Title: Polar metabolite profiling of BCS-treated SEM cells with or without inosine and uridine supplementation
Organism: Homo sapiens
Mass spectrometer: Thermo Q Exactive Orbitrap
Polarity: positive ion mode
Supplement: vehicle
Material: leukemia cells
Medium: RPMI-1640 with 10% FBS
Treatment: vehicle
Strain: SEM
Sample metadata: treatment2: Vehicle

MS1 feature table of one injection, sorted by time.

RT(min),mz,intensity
7.83,219.995,2.0e5
7.83,73.789,1.8e5
7.83,377.085,1.8e5
7.85,72.081,9.7e5
7.85,102.128,7.1e5
7.85,248.035,6.7e5
7.85,114.091,6.6e5
7.85,132.072,5.2e5
7.85,132.102,4.8e5
7.85,270.148,4.2e5
7.85,721.505,3.9e5
7.85,225.048,3.6e5
7.85,620.435,2.6e5
7.85,282.081,2.4e5
7.85,431.079,2.2e5
7.85,286.150,2.2e5
7.85,150.026,2.1e5
7.85,387.070,1.9e5
7.85,327.007,1.9e5
7.85,774.597,1.3e5
7.87,281.097,8.0e5
7.87,231.047,7.3e5
7.87,130.042,6.8e5
7.87,154.100,5.3e5
7.87,459.074,4.6e5
7.87,374.130,3.3e5
7.87,354.336,1.9e5
7.87,171.055,1.7e5
7.87,394.352,1.6e5
7.87,192.040,1.4e5
7.89,234.077,2.7e5
7.89,382.114,2.5e5
7.89,288.069,2.0e5
7.89,81.045,1.7e5
7.89,290.268,1.3e5
7.90,228.111,5.7e5
7.90,339.108,2.9e5
7.90,147.091,2.7e5
7.90,163.075,1.9e5
7.90,281.139,1.7e5
7.90,297.134,1.6e5
7.92,686.096,4.5e5
7.92,462.092,2.1e5
7.92,518.256,1.2e5
7.94,185.092,4.2e5
7.94,85.052,2.7e5
7.94,112.087,2.0e5
7.94,170.096,1.6e5
7.94,162.112,1.6e5
7.94,358.367,1.2e5
7.96,147.069,7.2e5
7.96,147.125,7.0e5
7.96,229.118,5.5e5
7.96,316.126,2.8e5
7.98,463.088,6.4e5
7.98,73.790,4.0e5
7.98,457.303,3.8e5
7.98,309.226,2.0e5
7.98,251.185,1.6e5
7.98,149.077,1.0e5
8.00,131.047,8.3e5
8.00,461.358,6.7e5
8.00,361.182,4.3e5
8.00,139.081,1.2e5
8.00,848.130,1.1e5
8.00,350.325,1.0e5
8.02,151.048,2.8e5
8.02,190.119,2.4e5
8.02,151.096,1.8e5
8.02,225.039,1.7e5
8.02,130.077,1.6e5
8.02,583.160,1.6e5
8.02,91.054,1.4e5
8.02,130.028,1.4e5
8.02,245.193,1.1e5
8.04,298.039,3.4e5
8.04,173.201,2.8e5
8.04,164.143,2.3e5
8.04,293.145,2.3e5
8.04,577.414,1.6e5
8.04,158.097,1.5e5
8.04,312.114,1.2e5
8.06,130.009,9.1e5
8.06,130.061,5.2e5
8.06,147.056,2.7e5
8.06,300.201,1.9e5
8.06,420.318,1.5e5
8.06,183.029,1.5e5
8.06,237.164,1.2e5
8.08,130.058,7.7e5
8.08,281.061,2.5e5
8.08,420.084,2.3e5
8.08,532.384,2.3e5
8.08,270.102,1.9e5
8.08,187.126,1.8e5
8.10,409.088,3.1e5
8.10,427.099,2.9e5
8.10,416.066,1.9e5
8.12,523.048,5.2e5
8.12,125.984,2.5e5
8.12,392.062,2.1e5
8.12,72.044,1.6e5
8.13,773.074,6.6e5
8.13,108.011,5.4e5
8.13,387.052,3.1e5
8.13,626.079,2.9e5
8.13,473.119,2.8e5
8.13,112.023,2.2e5
8.13,200.068,2.1e5
8.13,347.097,1.9e5
8.15,419.081,6.8e5
8.15,365.070,6.5e5
8.15,398.032,5.7e5
8.15,501.066,5.1e5
8.15,507.126,4.0e5
8.15,751.092,1.8e5
8.15,282.081,1.6e5
8.15,103.955,1.5e5
8.15,290.240,1.2e5
8.17,146.980,9.2e5
8.17,204.044,3.5e5
8.17,143.048,3.4e5
8.17,376.051,2.8e5
8.17,273.018,2.7e5
8.17,172.152,2.5e5
8.17,500.055,2.3e5
8.17,539.038,1.8e5
8.17,270.054,1.7e5
8.17,73.028,1.6e5
8.19,365.105,7.4e5
8.19,127.021,4.7e5
8.19,611.085,2.6e5
8.19,758.080,2.6e5
8.19,180.087,2.5e5
8.19,253.032,2.5e5
8.19,633.067,2.3e5
8.19,775.070,2.0e5
8.19,78.067,1.0e5
8.21,147.125,9.9e5
8.21,165.087,8.7e5
8.21,85.028,7.7e5
8.21,293.097,5.1e5
8.21,231.097,5.1e5
8.21,360.149,5.0e5
8.21,149.083,4.8e5
8.21,324.092,4.7e5
8.21,130.059,4.3e5
8.21,147.087,4.2e5
8.21,322.076,4.0e5
8.21,351.055,3.5e5
8.21,185.092,3.3e5
8.21,248.076,3.2e5
8.21,518.061,3.0e5
8.21,92.016,3.0e5
8.21,335.091,2.9e5
8.21,305.049,2.9e5
8.21,398.016,2.7e5
8.21,736.099,2.5e5
8.21,127.019,2.2e5
8.21,277.102,2.0e5
8.21,323.144,1.7e5
8.21,487.074,1.6e5
8.21,167.081,1.5e5
8.21,285.058,1.3e5
8.23,166.071,7.0e5
8.23,206.066,4.8e5
8.23,393.082,4.4e5
8.23,386.092,3.5e5
8.23,260.076,2.7e5
8.23,337.074,2.4e5
8.23,162.076,2.3e5
8.23,147.096,2.3e5
8.23,357.081,1.7e5
8.23,170.096,1.6e5
8.25,253.091,4.8e5
8.25,97.028,3.9e5
8.25,301.114,3.8e5
8.25,173.056,3.6e5
8.25,130.022,3.1e5
8.25,274.091,2.7e5
8.25,376.067,1.9e5
8.25,154.087,1.9e5
8.25,680.478,1.8e5
8.25,272.042,1.7e5
8.25,415.028,1.6e5
8.25,182.045,1.5e5
8.25,239.066,1.4e5
8.25,284.097,1.3e5
8.27,115.039,2.6e5
8.27,187.126,1.8e5
8.27,508.054,1.5e5
8.27,127.039,1.3e5
8.29,409.076,4.8e5
8.29,540.045,3.7e5
8.29,235.634,3.1e5
8.29,154.050,2.7e5
8.29,320.060,2.5e5
8.29,297.081,2.1e5
8.29,303.118,2.0e5
8.29,363.091,1.4e5
